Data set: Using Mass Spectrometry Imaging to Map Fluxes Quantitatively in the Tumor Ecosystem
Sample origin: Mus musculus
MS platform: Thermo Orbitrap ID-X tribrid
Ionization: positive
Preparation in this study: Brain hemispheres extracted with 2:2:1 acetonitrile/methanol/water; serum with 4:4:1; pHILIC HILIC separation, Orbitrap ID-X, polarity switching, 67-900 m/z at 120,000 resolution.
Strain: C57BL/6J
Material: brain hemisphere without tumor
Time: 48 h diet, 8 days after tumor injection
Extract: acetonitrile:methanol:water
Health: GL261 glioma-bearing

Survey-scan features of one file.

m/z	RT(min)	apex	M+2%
768.792	13.10	2.8e3	-
93.045	13.10	2.8e3	-
144.927	13.13	6.9e3	-
277.089	13.13	4.8e3	-
666.774	13.13	4.6e3	-
790.776	13.13	4.0e3	-
123.080	13.13	4.0e3	-
206.154	13.13	3.8e3	-
498.809	13.13	3.5e3	-
264.893	13.13	3.4e3	-
733.792	13.13	2.1e3	-
234.913	13.16	4.6e4	-
123.964	13.16	1.4e4	-
234.912	13.16	1.1e4	-
131.118	13.16	7.5e3	-
202.921	13.16	6.8e3	-
235.913	13.16	4.1e3	-
299.110	13.16	3.9e3	-
125.107	13.16	3.3e3	-
143.067	13.16	2.7e3	-
348.881	13.19	5.3e3	-
446.834	13.19	3.9e3	-
448.851	13.19	3.2e3	-
199.957	13.19	2.7e3	-
264.895	13.23	1.4e4	-
541.820	13.23	6.8e3	-
113.107	13.23	5.4e3	-
696.820	13.23	4.7e3	-
718.803	13.23	4.4e3	-
634.820	13.23	4.3e3	-
707.811	13.23	4.1e3	-
477.847	13.23	4.0e3	-
432.863	13.23	4.0e3	-
111.055	13.23	3.9e3	-
382.879	13.23	3.9e3	-
236.073	13.23	3.6e3	-
393.864	13.23	2.9e3	-
324.878	13.23	2.6e3	-
242.913	13.26	2.3e4	-
614.811	13.26	1.9e4	-
676.811	13.26	1.8e4	-
173.478	13.26	1.6e4	-
632.848	13.26	1.4e4	-
128.946	13.26	6.0e3	-
103.955	13.26	5.9e3	-
435.855	13.26	5.8e3	-
581.838	13.26	5.6e3	-
268.893	13.26	5.3e3	-
592.803	13.26	5.2e3	-
242.911	13.26	5.2e3	-
760.794	13.26	5.2e3	-
130.956	13.26	3.9e3	-
720.775	13.26	3.6e3	-
360.947	13.26	3.0e3	-
102.055	13.26	2.9e3	-
128.989	13.26	2.7e3	-
466.841	13.26	2.5e3	-
600.828	13.26	2.3e3	-
402.883	13.29	5.0e4	-
208.939	13.29	5.0e4	-
508.847	13.29	3.4e4	-
530.829	13.29	3.1e4	-
486.839	13.29	3.0e4	-
570.847	13.29	2.9e4	-
220.932	13.29	2.9e4	-
486.865	13.29	2.8e4	-
592.829	13.29	2.8e4	-
130.958	13.29	2.5e4	-
552.811	13.29	2.4e4	-
654.830	13.29	1.8e4	-
380.867	13.29	1.3e4	-
698.793	13.29	1.2e4	-
358.893	13.29	9.7e3	-
286.876	13.29	7.7e3	-
202.921	13.29	7.4e3	-
636.793	13.29	7.3e3	-
516.846	13.29	7.1e3	-
519.838	13.29	6.2e3	-
561.829	13.29	5.6e3	-
380.864	13.29	5.6e3	-
645.811	13.29	5.0e3	-
424.855	13.29	4.9e3	-
782.776	13.29	4.8e3	-
623.830	13.29	4.5e3	-
687.801	13.29	4.0e3	-
359.888	13.29	3.9e3	-
132.102	13.29	3.9e3	-
466.856	13.29	3.7e3	-
184.918	13.29	3.5e3	-
68.727	13.29	3.4e3	-
374.857	13.29	2.6e3	-
354.895	13.29	2.6e3	-
128.917	13.29	2.4e3	-
129.957	13.32	4.4e4	-
318.900	13.32	4.2e4	-
202.925	13.32	2.2e4	-
252.928	13.32	1.3e4	-
548.865	13.32	1.0e4	-
72.081	13.32	9.4e3	-
716.830	13.32	9.3e3	-
464.883	13.32	9.3e3	-
314.903	13.32	8.8e3	-
822.794	13.32	8.2e3	-
302.896	13.32	7.5e3	-
800.813	13.32	7.3e3	-
95.060	13.32	6.4e3	-
88.076	13.32	5.8e3	-
550.837	13.32	5.6e3	-
163.133	13.32	5.4e3	-
296.918	13.32	5.2e3	-
603.820	13.32	5.2e3	-
105.045	13.32	4.9e3	-
665.821	13.32	4.8e3	-
112.050	13.32	4.6e3	-
103.075	13.32	4.5e3	-
618.811	13.32	4.5e3	-
727.820	13.32	4.3e3	-
658.775	13.32	4.2e3	-
526.883	13.32	4.1e3	-
319.895	13.32	4.0e3	-
118.065	13.32	3.7e3	-
713.785	13.32	3.6e3	-
410.856	13.32	3.5e3	-
488.837	13.32	3.5e3	-
884.794	13.32	3.4e3	-
425.859	13.32	3.4e3	-
86.096	13.32	2.8e3	-
308.885	13.32	2.5e3	-
290.878	13.32	2.4e3	-
545.819	13.32	2.4e3	-
685.829	13.32	2.3e3	-
780.803	13.32	2.2e3	-
173.477	13.35	1.7e4	-
738.812	13.35	7.7e3	-
89.060	13.35	6.2e3	-
143.068	13.35	5.1e3	-
83.060	13.35	4.3e3	-
656.802	13.35	4.0e3	-
128.964	13.35	3.9e3	-
162.929	13.35	3.8e3	-
128.942	13.35	3.7e3	-
534.828	13.35	3.3e3	-
749.802	13.35	3.1e3	-
180.964	13.35	2.7e3	-
136.076	13.35	2.7e3	-
138.055	13.35	2.2e3	-
213.073	13.38	4.9e4	-
299.959	13.38	5.9e3	-
125.071	13.38	4.7e3	-
224.906	13.38	4.2e3	-
200.957	13.38	3.3e3	-
146.165	13.38	2.6e3	-
123.964	13.41	1.6e4	-
121.086	13.41	9.8e3	-
280.914	13.41	9.1e3	-
84.911	13.41	8.3e3	-
261.121	13.41	7.9e3	-
114.091	13.41	7.6e3	-
112.051	13.41	5.6e3	-
257.948	13.41	4.5e3	-
132.102	13.41	4.1e3	-
115.087	13.41	3.5e3	-
152.082	13.41	3.5e3	-
105.954	13.41	3.5e3	-
93.045	13.41	3.1e3	-
110.071	13.41	3.0e3	-
147.984	13.41	3.0e3	-
155.070	13.41	2.6e3	-
90.055	13.41	2.5e3	-
216.066	13.41	2.3e3	-
144.926	13.45	3.1e4	-
81.045	13.45	2.7e4	-
396.849	13.45	2.1e4	-
146.925	13.45	1.5e4	-
462.821	13.45	1.1e4	-
139.123	13.45	8.7e3	-
440.838	13.45	8.4e3	-
80.049	13.45	7.3e3	-
100.076	13.45	6.2e3	-
86.060	13.45	5.3e3	-
524.821	13.45	4.7e3	-
252.890	13.45	4.6e3	-
188.070	13.45	4.6e3	-
502.812	13.45	3.4e3	-
356.856	13.48	4.0e4	-
212.092	13.48	3.8e4	-
184.920	13.48	3.0e4	-
302.855	13.48	2.1e4	-
342.847	13.48	1.4e4	-
87.044	13.48	1.2e4	-
200.893	13.48	8.4e3	-
408.819	13.48	7.2e3	-
103.956	13.48	5.9e3	-
440.863	13.48	5.8e3	-
86.909	13.48	5.8e3	-
386.838	13.48	5.7e3	-
224.912	13.48	5.4e3	-
334.874	13.48	4.8e3	-
492.802	13.48	4.0e3	-
281.948	13.48	3.6e3	-
292.882	13.48	3.6e3	-
586.821	13.48	2.8e3	-
78.009	13.48	2.5e3	-
266.866	13.51	4.2e4	-
280.873	13.51	3.9e4	-
306.858	13.51	3.7e4	-
258.891	13.51	3.0e4	-
372.830	13.51	2.2e4	-
104.071	13.51	1.3e4	-
388.804	13.51	1.3e4	-
84.911	13.51	1.1e4	-
131.118	13.51	7.9e3	-
191.091	13.51	6.1e3	-
374.917	13.51	5.8e3	-
104.037	13.51	5.2e3	-
268.864	13.51	5.0e3	-
250.046	13.51	4.0e3	-
456.837	13.51	3.7e3	-
298.845	13.51	3.3e3	-
202.892	13.51	3.0e3	-
296.847	13.54	2.5e4	-
322.832	13.54	2.2e4	-
200.894	13.54	1.9e4	-
78.956	13.54	1.7e4	-
318.829	13.54	1.5e4	-
374.795	13.54	8.5e3	-
178.975	13.54	5.8e3	-
96.927	13.54	5.7e3	-
113.071	13.54	3.4e3	-
209.069	13.54	3.4e3	-
238.907	13.54	2.9e3	-
134.012	13.54	2.6e3	-
450.804	13.54	2.2e3	-
274.865	13.58	4.1e4	-
282.840	13.58	3.9e4	-
236.909	13.58	3.8e4	-
334.803	13.58	1.6e4	-
404.778	13.58	7.8e3	-
340.804	13.58	7.3e3	-
382.796	13.58	7.2e3	-
284.838	13.58	6.5e3	-
456.741	13.58	4.6e3	-
336.801	13.58	4.1e3	-
84.044	13.58	4.1e3	-
434.759	13.58	3.7e3	-
78.955	13.58	3.1e3	-
228.196	13.58	2.5e3	-
212.092	13.61	4.1e4	-
94.929	13.61	2.9e4	-
312.821	13.61	2.7e4	-
216.868	13.61	1.9e4	-
338.806	13.61	1.7e4	-
390.769	13.61	7.9e3	-
420.752	13.61	7.4e3	-
277.095	13.61	7.1e3	-
252.878	13.61	5.8e3	-
314.819	13.61	5.7e3	-
352.775	13.61	4.6e3	-
163.133	13.61	4.2e3	-
274.860	13.61	3.9e3	-
218.866	13.61	3.8e3	-
482.752	13.61	3.6e3	-
534.715	13.61	3.1e3	-
520.708	13.61	2.6e3	-
572.671	13.61	2.4e3	-
392.767	13.61	2.2e3	-
158.961	13.64	4.8e4	-
298.813	13.64	3.9e4	-
350.777	13.64	1.8e4	-
354.780	13.64	1.8e4	-
229.047	13.64	1.3e4	-
250.047	13.64	1.2e4	-
300.812	13.64	9.8e3	-
158.959	13.64	7.8e3	-
356.778	13.64	6.3e3	-
436.726	13.64	6.1e3	-
398.770	13.64	5.8e3	-
466.707	13.64	4.8e3	-
180.871	13.64	3.7e3	-
314.781	13.64	3.2e3	-
560.727	13.64	3.1e3	-
452.699	13.64	2.8e3	-
315.084	13.64	2.7e3	-
216.864	13.64	2.7e3	-
408.741	13.64	2.6e3	-
472.714	13.64	2.3e3	-
216.925	13.64	2.3e3	-
290.839	13.68	4.9e4	-
160.899	13.68	4.8e4	-
314.787	13.68	3.0e4	-
96.928	13.68	1.6e4	-
366.751	13.68	1.2e4	-
176.872	13.68	1.2e4	-
370.754	13.68	1.1e4	-
292.837	13.68	1.0e4	-
232.842	13.68	9.8e3	-
316.786	13.68	9.0e3	-
160.898	13.68	7.8e3	-
111.055	13.68	4.9e3	-
498.726	13.68	3.6e3	-
414.744	13.68	3.5e3	-
514.700	13.68	3.4e3	-
147.113	13.68	3.2e3	-
234.840	13.68	3.1e3	-
412.777	13.68	2.9e3	-
350.818	13.68	2.8e3	-
328.788	13.68	2.5e3	-
536.682	13.68	2.4e3	-
146.165	13.68	2.4e3	-
642.672	13.68	2.2e3	-
328.795	13.71	3.0e4	-
254.881	13.71	9.5e3	-
406.743	13.71	8.4e3	-
330.793	13.71	8.1e3	-
504.759	13.71	7.9e3	-
80.049	13.71	6.8e3	-
83.060	13.71	5.8e3	-
368.749	13.71	5.1e3	-
372.752	13.71	4.6e3	-
312.862	13.71	4.2e3	-
152.082	13.71	4.2e3	-
233.915	13.71	4.1e3	-
130.967	13.71	3.7e3	-
428.751	13.71	3.5e3	-
422.717	13.71	3.5e3	-
109.076	13.71	3.0e3	-
612.690	13.71	2.8e3	-
550.689	13.71	2.8e3	-
650.645	13.71	2.8e3	-
234.872	13.71	2.7e3	-
88.112	13.74	1.3e4	-
72.081	13.74	1.0e4	-
131.118	13.74	8.3e3	-
542.715	13.74	5.9e3	-
100.076	13.74	5.7e3	-
564.697	13.74	4.3e3	-
96.044	13.74	4.0e3	-
111.092	13.74	3.7e3	-
235.913	13.74	3.2e3	-
130.050	13.74	3.1e3	-
118.065	13.74	2.8e3	-
124.039	13.74	2.5e3	-
273.922	13.74	2.5e3	-
132.965	13.74	2.2e3	-
388.761	13.74	2.2e3	-
160.181	13.74	2.2e3	-
130.159	13.77	1.3e4	-
466.803	13.77	1.1e4	-
526.741	13.77	7.0e3	-
112.050	13.77	5.1e3	-
123.100	13.77	4.9e3	-
188.070	13.77	3.8e3	-
151.096	13.77	3.6e3	-
126.055	13.77	3.6e3	-
134.012	13.77	3.3e3	-
144.066	13.77	3.3e3	-
350.806	13.77	3.2e3	-
118.086	13.77	3.0e3	-
75.055	13.77	2.4e3	-
506.757	13.77	2.4e3	-
297.922	13.77	2.2e3	-
468.801	13.77	2.1e3	-
428.847	13.81	1.7e4	-
488.785	13.81	1.0e4	-
312.850	13.81	6.3e3	-
276.863	13.81	6.2e3	-
510.767	13.81	6.2e3	-
199.180	13.81	5.0e3	-
315.933	13.81	4.9e3	-
139.018	13.81	4.1e3	-
170.117	13.81	3.6e3	-
110.060	13.81	3.5e3	-
86.096	13.81	3.2e3	-
334.844	13.81	2.6e3	-
214.927	13.84	3.4e4	-
450.829	13.84	1.8e4	-
92.036	13.84	1.7e4	-
352.926	13.84	8.3e3	-
318.829	13.84	6.2e3	-
604.811	13.84	5.2e3	-
157.028	13.84	5.2e3	-
116.071	13.84	5.2e3	-
214.924	13.84	5.2e3	-
648.775	13.84	4.3e3	-
292.904	13.84	4.1e3	-
492.785	13.84	3.6e3	-
664.749	13.84	3.4e3	-
334.832	13.84	3.3e3	-
470.803	13.84	3.2e3	-
452.805	13.84	3.2e3	-
199.987	13.84	2.8e3	-
114.066	13.87	3.2e4	-
258.891	13.87	1.5e4	-
626.793	13.87	9.2e3	-
472.811	13.87	8.2e3	-
112.051	13.87	8.1e3	-
103.956	13.87	5.2e3	-
566.855	13.87	5.1e3	-
84.044	13.87	5.0e3	-
99.055	13.87	4.8e3	-
